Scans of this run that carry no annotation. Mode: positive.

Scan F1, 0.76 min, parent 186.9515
m/z 97.9674 267, 109.9702 127, 113.9569 153, 114.9709 236, 117.9354 203, 119.9739 529, 128.9509 847, 129.9445 148, 129.9718 293, 134.9324 134, 134.9612 173, 136.9512 142, 141.9561 474, 141.9832 224, 142.9671 199, 142.9882 523, 144.9220 123, 145.9312 999, 145.9539 838, 153.9545 151, 155.9676 153, 159.9713 911, 163.9390 976, 163.9635 951, 164.9396 175, 180.9807 366, 181.9484 169, 182.9831 144

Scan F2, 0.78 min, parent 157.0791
m/z 156.2479 112, 157.0793 999, 157.3262 85, 157.4820 70

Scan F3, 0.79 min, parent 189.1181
m/z 132.1018 999, 133.1075 72, 141.9590 299, 143.1232 371, 144.1225 420, 162.0128 235, 184.0085 333, 189.1215 348

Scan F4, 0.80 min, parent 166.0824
m/z 84.9596 332, 105.0303 248, 120.0800 999, 121.0844 221, 132.0504 67, 138.1303 213, 142.9666 171, 143.9988 114, 149.0758 198

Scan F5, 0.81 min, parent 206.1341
m/z 90.9737 568, 103.0733 458, 142.9746 287, 149.0934 492, 170.1201 924, 179.1385 616, 186.9516 999, 188.1227 561, 188.1375 623

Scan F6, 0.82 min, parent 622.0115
m/z 212.9115 543, 215.1421 165, 227.9318 472, 228.1154 401, 246.0143 173, 246.0792 149, 254.0952 519, 254.9248 582, 267.9358 448, 270.9174 472, 274.9311 393, 289.9438 354, 322.7979 464, 353.9630 472, 391.9726 401, 393.9874 441, 394.9664 480, 413.9825 999, 455.9801 441, 475.9954 763, 481.8274 441, 539.9954 991, 540.1183 393, 555.6850 456, 558.0018 417

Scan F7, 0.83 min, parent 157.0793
m/z 124.0509 103, 157.0831 999

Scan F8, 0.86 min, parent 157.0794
m/z 110.0700 999, 124.0514 783

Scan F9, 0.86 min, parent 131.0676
m/z 95.0497 324, 113.0612 426, 113.9638 196, 116.0416 285, 131.0681 999

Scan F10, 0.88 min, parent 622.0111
m/z 188.0032 377, 212.9164 324, 226.9857 542, 229.9196 443, 267.9410 456, 268.9949 423, 285.9506 489, 290.9149 146, 291.9479 562, 316.8126 278, 330.9615 443, 349.9682 317, 351.9601 489, 371.9823 450, 372.9479 443, 392.7398 350, 393.9673 503, 395.8918 410, 400.1698 370, 413.9926 430, 456.0003 589, 457.9816 278, 477.9898 999, 488.9827 450, 492.1644 324, 540.0065 694, 557.9693 245, 558.0322 265

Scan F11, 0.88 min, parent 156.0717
m/z 99.0548 110, 101.0668 39, 156.0754 999

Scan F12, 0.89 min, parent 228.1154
m/z 223.0652 45, 228.1193 999

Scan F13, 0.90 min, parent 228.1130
m/z 115.0873 840, 183.1415 999, 187.1795 193, 191.1886 999, 204.9657 625, 209.1849 988

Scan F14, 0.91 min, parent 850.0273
m/z 228.1200 104, 245.9410 58, 246.9246 85, 300.8235 72, 301.9247 77, 306.9737 94, 320.9087 62, 349.1929 84, 504.0482 80, 521.6200 99, 545.9467 46, 564.9590 46, 675.9763 72, 677.9746 70, 807.9268 125, 808.0053 999, 808.9888 69, 810.0026 49, 850.0354 309

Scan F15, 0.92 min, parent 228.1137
m/z 118.0867 561, 156.0797 500, 163.9413 867, 173.1496 613, 182.0052 263, 204.9570 999, 209.0808 587

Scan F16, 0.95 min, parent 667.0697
m/z 229.9166 61, 248.9288 158, 266.1229 108, 269.9336 82, 315.2045 125, 339.1672 98, 340.0342 108, 351.9590 99, 352.9752 109, 386.6981 86, 392.0335 102, 477.9467 76, 483.0339 118, 526.9252 69, 542.0149 118, 551.6796 121, 554.7277 63, 574.9724 85, 609.9929 50, 621.8848 130, 622.0308 999, 623.0348 93, 624.0325 174, 630.8868 60

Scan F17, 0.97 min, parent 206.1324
m/z 76.0786 185, 103.0716 32, 118.0842 55, 142.9537 76, 144.0767 110, 146.0564 65, 146.0743 54, 159.0842 102, 170.1257 69, 181.9601 72, 187.0243 66, 187.0958 66, 188.0338 58, 188.0704 999, 188.1240 148, 189.0730 224

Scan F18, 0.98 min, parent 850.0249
m/z 175.9865 46, 228.1364 212, 320.9207 93, 328.9608 52, 331.9217 209, 338.9293 197, 339.1582 145, 414.2812 44, 421.4251 84, 507.9746 261, 515.9475 264, 641.8535 229, 655.9686 99, 676.4737 197, 696.0044 131, 721.8671 102, 727.8103 189, 728.6651 131, 807.9838 999, 808.9946 139, 809.0317 131, 812.8719 151, 834.2180 163, 847.4699 102

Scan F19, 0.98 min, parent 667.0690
m/z 206.9696 110, 267.9396 264, 281.0158 133, 331.9525 110, 411.9859 160, 414.9540 32, 455.8854 177, 455.9983 169, 462.0095 148, 524.6617 76, 534.9779 38, 539.9943 300, 543.9547 123, 622.0321 999, 623.0124 205, 623.0469 192, 631.0432 133

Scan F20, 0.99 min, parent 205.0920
m/z 102.0583 43, 115.0557 31, 118.0641 34, 144.0812 46, 146.0592 134, 159.0907 95, 162.0730 32, 170.0561 38, 188.0707 999, 188.1274 123, 189.0747 183, 205.0960 446

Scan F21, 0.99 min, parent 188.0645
m/z 100.0716 138, 118.0629 889, 128.9544 761, 129.0557 907, 141.9542 697, 144.0842 971, 145.0801 550, 145.9535 861, 146.0602 999, 148.9620 321, 171.1215 678, 176.9769 687

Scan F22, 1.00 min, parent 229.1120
m/z 97.9931 471, 125.0959 471, 141.9631 478, 159.9629 478, 183.1093 999, 184.1103 792, 185.1250 484, 186.9527 364, 212.9424 503

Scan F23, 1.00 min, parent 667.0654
m/z 144.8890 50, 157.0890 113, 226.9173 83, 250.0537 84, 289.9404 138, 291.9433 55, 331.9519 72, 393.9659 73, 398.8086 92, 411.9872 55, 429.9891 77, 440.9208 97, 454.4726 41, 454.9121 52, 462.0596 60, 463.9922 89, 477.9951 54, 494.9871 73, 539.9983 117, 622.0254 999, 622.1135 126, 623.0491 177

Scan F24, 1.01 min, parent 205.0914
m/z 76.0749 54, 118.0639 48, 144.0806 52, 146.0604 115, 147.0633 43, 170.1188 55, 188.0699 999, 189.0728 211

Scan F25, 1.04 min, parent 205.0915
m/z 146.0605 107, 159.0921 30, 188.0699 999, 189.0738 95

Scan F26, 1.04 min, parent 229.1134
m/z 95.0845 222, 117.0915 315, 118.0876 543, 118.9399 132, 119.0887 621, 154.9869 192, 155.1231 297, 173.0412 210, 183.1196 414, 211.1216 228, 212.0893 222, 229.1161 999

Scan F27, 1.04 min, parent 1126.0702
m/z 170.0567 186, 188.0728 658, 205.0972 999, 206.0949 54, 208.0950 331, 256.1237 169, 528.6813 127, 617.9824 125, 623.2834 94, 678.9402 125, 760.8514 99, 866.8721 125, 870.4034 167, 904.1751 181, 922.0253 552, 926.0483 73, 944.0027 106, 1054.9285 141

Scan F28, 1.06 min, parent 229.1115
m/z 118.0824 292, 118.9437 336, 141.9554 283, 163.9653 173, 183.1136 999, 185.1239 144, 195.1113 119, 204.9792 192

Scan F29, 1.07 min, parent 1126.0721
m/z 146.0523 94, 188.0692 282, 189.0713 295, 205.0970 999, 208.0849 94, 227.0810 76, 228.1195 128, 249.0639 97, 285.1785 94, 471.8557 91, 481.9701 98, 546.9407 53, 555.8767 74, 637.1087 96, 638.0069 81, 659.0778 52, 659.9184 44, 716.1502 78, 720.1033 33, 773.1829 100, 841.0080 33, 879.9799 63, 921.9423 63, 922.0186 332, 922.0742 96, 923.0449 52, 1015.8659 83, 1058.8862 67

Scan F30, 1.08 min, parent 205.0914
m/z 118.0650 57, 132.0820 42, 144.0809 34, 146.0614 177, 170.0588 38, 188.0705 999, 189.0739 159

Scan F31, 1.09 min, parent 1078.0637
m/z 157.0831 999, 157.1122 112, 159.0908 117, 228.1200 66, 341.9770 66, 422.9123 68, 477.1754 76, 569.8184 77, 596.8163 38, 676.9138 44, 730.9882 53, 868.9714 94, 944.8293 108, 945.0183 74, 964.9103 56

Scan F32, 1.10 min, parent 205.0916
m/z 146.0596 183, 188.0705 999, 189.0735 123

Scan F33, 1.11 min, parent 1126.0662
m/z 188.0684 506, 189.0747 79, 205.0956 999, 206.1037 213, 208.0901 91, 604.8271 56, 708.9530 43, 718.9458 64, 779.4081 62, 885.0029 61, 921.9467 62, 922.0042 161, 922.0417 188, 923.0084 59, 943.9697 33, 1089.9135 73

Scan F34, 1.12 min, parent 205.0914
m/z 146.0599 108, 159.0912 32, 170.0600 37, 188.0704 999, 188.1288 42, 189.0745 122

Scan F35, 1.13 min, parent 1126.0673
m/z 188.0744 477, 189.0719 538, 205.0975 999, 206.1001 468, 207.0377 63, 208.0898 528, 208.8295 60, 249.0555 427, 302.9457 215, 488.6637 196, 568.6245 104, 584.8716 158, 697.2160 142, 789.9923 256, 809.5947 193, 818.4593 79, 831.9914 164, 922.0206 598, 922.7293 168, 945.0071 139, 946.0064 120, 968.7733 183, 982.4243 332, 991.7023 209, 1036.9948 158, 1113.7994 190

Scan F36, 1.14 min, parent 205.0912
m/z 146.0583 140, 159.0888 49, 188.0709 999, 189.0759 94

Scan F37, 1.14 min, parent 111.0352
m/z 87.0052 446, 99.0130 999

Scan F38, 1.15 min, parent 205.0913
m/z 118.0647 83, 144.0790 39, 146.0608 190, 159.0930 52, 170.0595 64, 188.0438 31, 188.0712 999, 188.1273 44, 189.0738 114

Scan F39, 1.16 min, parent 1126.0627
m/z 188.0704 913, 189.0652 193, 205.0986 999, 206.0970 234, 228.1188 285, 321.9271 137, 638.7198 206, 676.1432 126, 678.0007 212, 730.1323 232, 789.9954 78, 830.9080 145, 912.9297 64, 914.9054 145, 916.6046 61, 922.0236 614, 922.0992 134, 923.0208 73, 943.6155 112, 971.1080 148, 1008.6636 148, 1118.6255 98

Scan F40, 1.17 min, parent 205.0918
m/z 144.0833 52, 146.0594 171, 159.0863 72, 188.0715 999, 189.0733 194

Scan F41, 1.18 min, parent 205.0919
m/z 144.0797 44, 146.0597 211, 159.0912 62, 188.0708 999, 189.0728 113

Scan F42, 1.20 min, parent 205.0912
m/z 118.0642 32, 132.0825 60, 144.0834 48, 146.0597 277, 188.0705 999, 189.0716 101

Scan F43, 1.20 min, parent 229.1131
m/z 86.0945 608, 119.0825 396, 163.9400 536, 166.1389 430, 183.1139 999, 184.1206 419, 186.1300 469, 186.9596 770, 186.9837 279, 204.9597 279, 204.9838 385

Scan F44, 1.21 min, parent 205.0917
m/z 146.0600 156, 188.0705 999, 189.0728 135

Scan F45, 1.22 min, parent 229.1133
m/z 98.0583 49, 111.0441 184, 119.0879 180, 141.9572 73, 145.9313 87, 183.1113 307, 185.1285 213, 186.9551 84, 210.1087 67, 229.1170 999

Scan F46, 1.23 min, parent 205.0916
m/z 118.0653 40, 146.0599 177, 188.0705 999, 188.1294 33, 189.0743 103

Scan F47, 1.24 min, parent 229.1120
m/z 118.0874 431, 183.1116 355, 184.1142 999, 184.8296 101, 185.1176 330

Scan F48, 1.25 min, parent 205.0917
m/z 144.0803 53, 146.0593 119, 159.0902 46, 170.0593 30, 188.0706 999, 189.0717 134

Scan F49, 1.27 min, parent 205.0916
m/z 144.0788 50, 146.0598 158, 159.0902 48, 170.0591 55, 188.0705 999, 189.0732 121

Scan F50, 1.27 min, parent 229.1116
m/z 116.0718 437, 118.0833 382, 124.9580 81, 128.9519 180, 183.1110 999, 185.1245 268, 186.9547 323, 188.9621 279, 189.1261 386, 192.0006 393, 211.1777 55

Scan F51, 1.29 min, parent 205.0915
m/z 144.0802 36, 146.0598 102, 159.0910 36, 170.0623 34, 188.0702 999, 189.0741 137

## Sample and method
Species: Homo sapiens
Instrument: maXis
Preparation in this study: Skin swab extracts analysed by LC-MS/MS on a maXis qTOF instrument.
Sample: material: skin swab extract
Data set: skin swabs
Tags: skin swabs, lesions
